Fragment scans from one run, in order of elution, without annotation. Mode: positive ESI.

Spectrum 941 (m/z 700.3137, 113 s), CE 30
54.967 (10), 117.970 (11), 255.826 (13), 257.073 (15), 274.086 (15), 299.029 (14), 330.237 (16), 366.192 (14), 468.132 (18), 494.194 (15), 494.561 (12), 580.149 (13), 659.286 (100)

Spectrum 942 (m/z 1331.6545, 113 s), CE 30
205.870 (85), 207.227 (95), 241.270 (100), 647.968 (87), 688.374 (90)

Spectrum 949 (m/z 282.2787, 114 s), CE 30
69.970 (55), 70.002 (58), 81.071 (68), 247.244 (88), 282.278 (100)

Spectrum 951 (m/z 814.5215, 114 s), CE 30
155.113 (17), 184.073 (100), 260.795 (20), 532.777 (22), 611.133 (23), 794.228 (26)

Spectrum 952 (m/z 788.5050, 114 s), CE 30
56.043 (9), 86.097 (12), 184.073 (100), 287.357 (14), 577.281 (13), 634.564 (13), 708.112 (13)

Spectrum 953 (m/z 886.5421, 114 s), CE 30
101.924 (76), 163.909 (83), 183.135 (88), 323.403 (89), 409.749 (100)

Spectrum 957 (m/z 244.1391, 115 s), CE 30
56.956 (3), 101.009 (24), 119.019 (100), 137.030 (42), 142.035 (56), 143.056 (9), 160.046 (21), 161.066 (77), 179.041 (7), 179.076 (51), 180.806 (5), 184.081 (6)

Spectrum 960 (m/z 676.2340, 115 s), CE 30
64.603 (3), 68.464 (5), 91.552 (12), 160.604 (4), 557.163 (28), 616.177 (100)

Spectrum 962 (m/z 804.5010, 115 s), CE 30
73.898 (12), 85.044 (10), 92.000 (13), 95.086 (14), 184.073 (100), 184.823 (14), 313.275 (20)

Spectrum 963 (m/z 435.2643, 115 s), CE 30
59.061 (100), 170.155 (21), 172.116 (32), 276.867 (21), 338.168 (22), 386.083 (21)

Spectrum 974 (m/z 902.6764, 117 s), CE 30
70.040 (30), 89.060 (100), 133.086 (37), 291.821 (35), 516.819 (40), 740.707 (40)

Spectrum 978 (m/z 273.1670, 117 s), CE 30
128.947 (6), 148.164 (5), 262.149 (6), 273.167 (100)

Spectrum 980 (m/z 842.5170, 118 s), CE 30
63.933 (46), 73.991 (42), 184.073 (100), 272.798 (49), 327.869 (53), 587.025 (56), 790.244 (55)

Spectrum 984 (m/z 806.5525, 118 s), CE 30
61.987 (8), 184.073 (100), 316.373 (8), 340.314 (8), 392.058 (7), 533.960 (8), 549.723 (8), 799.616 (10)

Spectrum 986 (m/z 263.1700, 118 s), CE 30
101.009 (16), 113.038 (10), 119.019 (83), 137.030 (16), 139.901 (10), 161.041 (8), 161.066 (100), 179.077 (59)

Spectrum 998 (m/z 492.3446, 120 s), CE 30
63.095 (63), 88.113 (100), 102.128 (69), 118.879 (59), 201.861 (69), 287.834 (68), 458.828 (75)

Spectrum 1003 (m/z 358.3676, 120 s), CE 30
51.055 (1), 88.076 (2), 88.113 (1), 106.087 (3), 179.141 (1), 340.358 (3), 358.367 (100)

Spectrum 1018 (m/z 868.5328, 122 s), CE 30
61.277 (22), 72.398 (24), 85.253 (26), 87.968 (26), 91.550 (100), 91.557 (68), 148.439 (27), 168.145 (26), 235.390 (29), 239.540 (28), 585.307 (29)

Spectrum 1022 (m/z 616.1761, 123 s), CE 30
59.061 (10), 166.844 (12), 296.688 (13), 372.827 (12), 557.163 (56), 616.176 (100)

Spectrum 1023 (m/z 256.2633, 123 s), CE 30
62.060 (11), 79.022 (10), 256.263 (100)

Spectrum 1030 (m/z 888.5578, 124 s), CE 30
70.433 (32), 75.923 (34), 91.555 (100), 184.073 (70), 205.722 (36), 416.411 (44)

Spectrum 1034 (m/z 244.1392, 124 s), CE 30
50.984 (5), 63.095 (5), 101.009 (23), 119.019 (100), 137.030 (46), 142.035 (71), 143.055 (10), 160.045 (24), 161.066 (94), 179.076 (61), 184.082 (12), 191.108 (6), 191.942 (6), 238.285 (6)

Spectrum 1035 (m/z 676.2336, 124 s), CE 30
75.044 (5), 430.800 (6), 466.901 (6), 557.165 (27), 616.176 (100)

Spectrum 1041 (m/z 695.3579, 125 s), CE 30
50.339 (11), 59.061 (100), 91.551 (40), 91.557 (30), 95.380 (14), 95.446 (13), 97.003 (13), 265.554 (14), 289.447 (17)

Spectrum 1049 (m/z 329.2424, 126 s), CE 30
68.920 (15), 89.928 (19), 98.985 (100), 113.878 (15), 196.160 (16), 244.827 (19), 329.242 (21)

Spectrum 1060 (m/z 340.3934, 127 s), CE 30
60.082 (6), 88.902 (6), 166.815 (6), 202.893 (6), 340.394 (100)

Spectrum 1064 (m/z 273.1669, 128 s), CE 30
89.285 (5), 104.375 (5), 232.179 (5), 240.487 (7), 273.167 (100)

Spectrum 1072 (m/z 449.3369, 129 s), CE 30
50.289 (7), 59.061 (100), 60.362 (7), 62.744 (9), 66.328 (7), 91.554 (43)

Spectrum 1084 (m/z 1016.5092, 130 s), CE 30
118.048 (6), 191.148 (6), 238.249 (6), 269.256 (7), 557.163 (12), 596.634 (7), 616.176 (100), 993.601 (7)

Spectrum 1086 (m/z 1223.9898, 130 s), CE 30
218.024 (9), 250.219 (8), 423.323 (100), 592.175 (10), 645.641 (8), 765.309 (12), 1150.267 (11), 1205.380 (10)

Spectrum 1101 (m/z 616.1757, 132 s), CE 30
61.009 (12), 189.151 (14), 226.861 (15), 242.943 (16), 314.914 (15), 351.417 (15), 557.161 (77), 616.177 (100)

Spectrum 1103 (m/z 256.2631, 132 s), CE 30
52.958 (9), 67.011 (11), 77.079 (10), 104.971 (11), 127.013 (14), 194.010 (16), 218.745 (15), 256.263 (100)

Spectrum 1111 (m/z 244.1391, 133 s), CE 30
101.009 (19), 119.019 (100), 124.025 (5), 137.030 (35), 142.035 (52), 160.046 (20), 161.042 (5), 161.066 (75), 179.040 (6), 179.076 (60)

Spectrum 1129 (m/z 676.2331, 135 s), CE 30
121.950 (5), 150.836 (5), 186.833 (5), 385.042 (5), 415.165 (7), 539.015 (5), 557.163 (38), 591.290 (6), 616.178 (100)

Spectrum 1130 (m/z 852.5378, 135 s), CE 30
107.148 (84), 184.074 (83), 302.811 (100), 322.085 (81), 612.466 (86)

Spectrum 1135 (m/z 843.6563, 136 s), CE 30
86.097 (7), 125.000 (3), 184.073 (100)

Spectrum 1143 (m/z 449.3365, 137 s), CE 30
59.061 (100)

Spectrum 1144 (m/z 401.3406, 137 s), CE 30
58.080 (25), 59.061 (29), 79.918 (25), 89.060 (28), 95.086 (30), 159.877 (27), 175.112 (45), 383.329 (95), 401.339 (100)

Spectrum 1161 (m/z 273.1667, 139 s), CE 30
51.448 (4), 84.334 (5), 89.817 (6), 91.556 (9), 113.043 (5), 273.167 (100)

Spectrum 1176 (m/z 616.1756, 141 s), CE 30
53.987 (17), 105.081 (20), 110.999 (20), 135.030 (18), 335.921 (19), 386.322 (18), 400.225 (19), 475.133 (22), 557.164 (61), 616.177 (100)

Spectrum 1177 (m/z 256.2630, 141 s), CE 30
89.060 (13), 92.899 (11), 172.177 (13), 256.263 (100)

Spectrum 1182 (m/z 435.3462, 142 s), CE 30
57.071 (31), 59.061 (100), 71.087 (29), 85.102 (35), 125.060 (27), 138.987 (27), 152.167 (30), 153.054 (63), 279.802 (30), 394.302 (54)

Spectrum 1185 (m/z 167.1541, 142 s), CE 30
58.879 (4), 65.693 (3), 73.690 (4), 91.554 (4), 101.472 (3), 105.240 (3), 121.432 (4), 149.023 (46), 164.290 (4), 167.154 (100)

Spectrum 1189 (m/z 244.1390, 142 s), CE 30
71.947 (5), 101.009 (26), 119.019 (100), 124.024 (6), 134.943 (5), 137.030 (37), 142.035 (67), 160.045 (15), 161.066 (99), 179.076 (70), 197.878 (5)

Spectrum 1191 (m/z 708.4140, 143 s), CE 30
88.113 (100)

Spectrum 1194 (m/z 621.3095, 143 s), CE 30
57.071 (50), 147.117 (17), 159.080 (12), 215.143 (20), 223.052 (100), 239.046 (6), 241.062 (16), 243.175 (6), 244.998 (11), 271.206 (31), 279.114 (49), 297.123 (9), 335.174 (11), 377.094 (7), 397.060 (14), 423.347 (6), 433.154 (25), 453.122 (50), 509.186 (70), 539.109 (6), 565.248 (7), 621.307 (53)

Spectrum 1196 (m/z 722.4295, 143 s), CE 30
60.082 (5), 102.128 (100)

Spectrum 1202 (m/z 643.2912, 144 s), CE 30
51.102 (24), 56.783 (31), 66.583 (30), 90.228 (30), 91.553 (51), 96.167 (27), 124.414 (29), 143.414 (29), 182.659 (32), 183.086 (31), 186.563 (28), 643.288 (100)

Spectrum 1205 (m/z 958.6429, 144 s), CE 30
89.905 (27), 112.848 (26), 182.966 (29), 196.937 (36), 223.052 (40), 251.738 (33), 271.206 (36), 279.112 (42), 288.833 (38), 389.860 (34), 509.183 (100), 621.310 (92)

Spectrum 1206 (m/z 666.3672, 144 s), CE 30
61.909 (30), 68.065 (31), 509.183 (47), 621.309 (100)

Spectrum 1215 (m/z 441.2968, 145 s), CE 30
65.269 (25), 86.581 (33), 91.551 (84), 91.557 (95), 113.171 (30), 121.335 (27), 167.413 (30), 234.111 (29), 437.024 (34), 441.296 (100)

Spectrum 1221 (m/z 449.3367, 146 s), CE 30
59.061 (100)

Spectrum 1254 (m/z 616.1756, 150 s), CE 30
102.882 (24), 168.810 (30), 557.166 (54), 581.384 (32), 616.173 (100)

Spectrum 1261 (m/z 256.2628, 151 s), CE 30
84.874 (16), 161.860 (16), 183.897 (15), 256.263 (100)

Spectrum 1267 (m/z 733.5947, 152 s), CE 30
86.097 (4), 184.073 (100)

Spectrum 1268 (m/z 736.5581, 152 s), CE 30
57.071 (4), 71.086 (5), 86.097 (5), 95.086 (6), 184.073 (100), 551.502 (15)

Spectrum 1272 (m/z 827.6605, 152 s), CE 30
86.097 (3), 184.074 (100), 185.077 (6)

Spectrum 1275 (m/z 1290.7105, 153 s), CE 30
267.001 (9), 279.173 (10), 342.059 (10), 379.078 (12), 616.174 (100)

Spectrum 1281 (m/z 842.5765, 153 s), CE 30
59.061 (100), 184.074 (5)

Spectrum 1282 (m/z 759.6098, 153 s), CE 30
86.097 (5), 125.000 (4), 184.073 (100), 370.282 (3), 616.294 (3)

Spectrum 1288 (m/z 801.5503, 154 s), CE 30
184.073 (9), 219.174 (100)

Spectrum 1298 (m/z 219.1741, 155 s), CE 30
98.985 (9), 188.846 (6), 203.143 (11), 219.174 (100)

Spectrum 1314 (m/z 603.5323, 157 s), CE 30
55.916 (23), 57.071 (50), 67.055 (39), 69.071 (25), 71.086 (52), 79.055 (27), 81.070 (73), 85.102 (43), 93.071 (24), 95.086 (100), 95.936 (23), 109.102 (65), 123.117 (38), 203.982 (29), 603.533 (74)

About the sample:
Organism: Homo sapiens
Mass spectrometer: Thermo Q Exactive Orbitrap
Study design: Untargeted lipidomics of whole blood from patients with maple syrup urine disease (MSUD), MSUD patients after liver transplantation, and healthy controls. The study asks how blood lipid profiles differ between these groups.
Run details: extract: methanol; material: whole blood; clinical group: maple syrup urine disease; method: reversed-phase C18, positive mode; sample source: Whole blood
Data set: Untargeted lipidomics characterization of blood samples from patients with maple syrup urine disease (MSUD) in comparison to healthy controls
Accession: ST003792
